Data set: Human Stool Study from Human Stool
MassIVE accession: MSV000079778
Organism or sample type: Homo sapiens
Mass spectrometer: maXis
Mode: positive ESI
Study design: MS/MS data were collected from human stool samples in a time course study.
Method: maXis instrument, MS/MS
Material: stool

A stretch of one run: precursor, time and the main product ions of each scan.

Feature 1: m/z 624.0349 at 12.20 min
s, above 50% of base peak:
622.029
m, 10-50%:
540.004
w, below 10%:
393.972 455.987 475.994 477.989 541.008 558.015 624.036

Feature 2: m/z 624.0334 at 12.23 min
s, above 50% of base peak:
622.029
m, 10-50%:
540.004
w, below 10%:
331.954 351.959 393.970 413.976 415.970 455.986 475.992 477.991 478.984 541.005 558.019 624.029

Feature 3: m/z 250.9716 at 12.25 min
s, above 50% of base peak:
115.960
m, 10-50%:
116.960 133.971 168.924 185.927
w, below 10%:
117.958 118.004 149.912 152.943 160.996 176.910 176.931 184.932 208.940

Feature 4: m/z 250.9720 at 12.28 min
s, above 50% of base peak:
115.959
m, 10-50%:
113.964 133.971 167.917
w, below 10%:
119.943 134.975 152.943 168.937 180.888 203.914 206.979 207.924 226.897 227.964

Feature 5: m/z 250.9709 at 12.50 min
s, above 50% of base peak:
115.960 133.968
m, 10-50%:
113.961 116.959 149.906 167.916
w, below 10%:
66.984 97.991 144.981 163.114 190.950 198.934 208.911 232.946

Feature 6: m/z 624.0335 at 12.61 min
s, above 50% of base peak:
622.029
m, 10-50%:
540.006
w, below 10%:
393.971 413.977 415.969 455.985 475.995 477.988 558.017 624.030

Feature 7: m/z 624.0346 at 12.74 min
s, above 50% of base peak:
622.029
m, 10-50%:
540.005
w, below 10%:
125.991 289.943 393.971 413.975 415.970 455.989 475.995 477.989 558.013 624.034

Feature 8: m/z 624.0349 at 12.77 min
s, above 50% of base peak:
622.030
m, 10-50%:
540.008
w, below 10%:
351.958 393.966 413.977 415.970 455.984 475.993 477.989 558.014 624.030

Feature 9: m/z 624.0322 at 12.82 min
s, above 50% of base peak:
622.030
m, 10-50%:
540.006
w, below 10%:
331.950 393.974 413.973 415.971 455.984 475.992 477.993 541.011 558.018 624.033

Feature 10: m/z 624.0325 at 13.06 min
s, above 50% of base peak:
622.028
m, 10-50%:
540.005
w, below 10%:
351.963 393.971 413.974 455.987 475.992 477.987 541.010 558.013 624.033

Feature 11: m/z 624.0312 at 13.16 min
s, above 50% of base peak:
622.029
m, 10-50%:
540.006
w, below 10%:
331.950 351.956 393.970 413.976 415.974 455.986 475.995 477.989 541.011 558.019 622.133 624.032

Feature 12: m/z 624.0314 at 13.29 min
s, above 50% of base peak:
622.029
m, 10-50%:
540.005
w, below 10%:
331.952 393.969 415.969 455.985 457.981 475.994 477.986 541.003 558.017 624.031

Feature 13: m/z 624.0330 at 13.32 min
s, above 50% of base peak:
622.029
m, 10-50%:
540.007
w, below 10%:
289.946 331.955 351.958 393.971 413.974 415.970 455.986 475.994 477.990 558.012 624.033

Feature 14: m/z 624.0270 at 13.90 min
s, above 50% of base peak:
622.029
m, 10-50%:
540.010
w, below 10%:
351.964 353.954 393.971 415.973 455.987 475.993 477.988 541.010 558.011 622.173 624.034

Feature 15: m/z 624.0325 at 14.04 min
s, above 50% of base peak:
622.029
m, 10-50%:
540.006
w, below 10%:
290.928 393.971 413.976 415.975 455.989 475.996 477.988 541.005 558.010 624.034

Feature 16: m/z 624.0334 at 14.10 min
s, above 50% of base peak:
622.029
m, 10-50%:
540.006
w, below 10%:
311.946 333.945 373.968 393.969 413.977 415.971 455.985 475.996 477.993 541.010 558.016 624.032

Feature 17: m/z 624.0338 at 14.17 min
s, above 50% of base peak:
622.029
m, 10-50%:
540.007
w, below 10%:
290.930 393.970 413.977 455.983 475.996 477.990 541.005 558.017 624.028

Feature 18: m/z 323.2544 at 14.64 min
s, above 50% of base peak:
135.117 149.021 149.132 203.182 231.175 261.892 269.228
m, 10-50%:
105.063 163.154 185.131 206.197 210.885 287.236 305.240

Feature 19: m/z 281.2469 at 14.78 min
s, above 50% of base peak:
149.024
m, 10-50%:
121.030 121.099 134.098 141.073 149.131 150.027 190.870 191.874 195.120 223.140 226.840 237.088 279.136

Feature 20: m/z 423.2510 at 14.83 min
s, above 50% of base peak:
145.015 158.994 170.995 173.010 174.988 181.051 185.012
m, 10-50%:
176.985 184.988 189.007 191.000 199.000 213.039 359.215

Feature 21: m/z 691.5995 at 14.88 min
s, above 50% of base peak:
321.241 691.597
m, 10-50%:
322.242 351.250
w, below 10%:
97.105 140.854 172.996 210.114 242.812 323.242 404.877 407.328 520.504 522.521

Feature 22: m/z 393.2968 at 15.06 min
s, above 50% of base peak:
149.023
m, 10-50%:
143.003 158.998 173.013 174.990 181.048 184.989 185.008 187.003 189.006 209.087 331.176
w, below 10%:
145.014 199.000

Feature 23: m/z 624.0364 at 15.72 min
s, above 50% of base peak:
622.030
m, 10-50%:
540.007
w, below 10%:
290.928 351.962 393.967 413.977 415.974 455.983 475.995 477.989 541.005 558.015 622.117 624.039

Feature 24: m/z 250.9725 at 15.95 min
s, above 50% of base peak:
115.959
m, 10-50%:
97.992 113.964 116.958 133.970 190.875
w, below 10%:
117.995 132.975 152.947 170.957 178.989 200.874 208.946 224.877

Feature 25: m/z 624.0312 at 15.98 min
s, above 50% of base peak:
622.029
m, 10-50%:
540.005
w, below 10%:
331.953 393.967 415.970 455.986 475.994 477.992 558.015 624.031

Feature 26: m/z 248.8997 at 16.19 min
s, above 50% of base peak:
115.959
m, 10-50%:
113.966 133.971 168.919 185.926
w, below 10%:
163.023 163.058 167.918 176.971 184.952 192.920 199.889 203.936 238.866

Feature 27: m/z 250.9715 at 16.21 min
s, above 50% of base peak:
115.959 133.968
m, 10-50%:
97.990 113.963
w, below 10%:
118.002 125.950 137.888 145.096 168.863 172.071 190.927 191.079 192.905 213.887

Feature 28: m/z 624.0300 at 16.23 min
s, above 50% of base peak:
622.029
m, 10-50%:
540.006
w, below 10%:
125.991 331.953 393.968 413.973 415.975 455.985 475.990 477.989 558.017 624.031

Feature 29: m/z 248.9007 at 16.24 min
s, above 50% of base peak:
115.959
m, 10-50%:
131.974 133.968 141.958 149.905
w, below 10%:
113.962 116.962 124.087 189.853 193.068 208.880 209.075 215.904 245.810

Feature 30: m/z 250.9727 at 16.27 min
s, above 50% of base peak:
115.960 133.969
m, 10-50%:
113.965 219.871
w, below 10%:
97.991 105.072 117.964 175.891 185.928 187.943 188.974 190.890 198.867 206.979
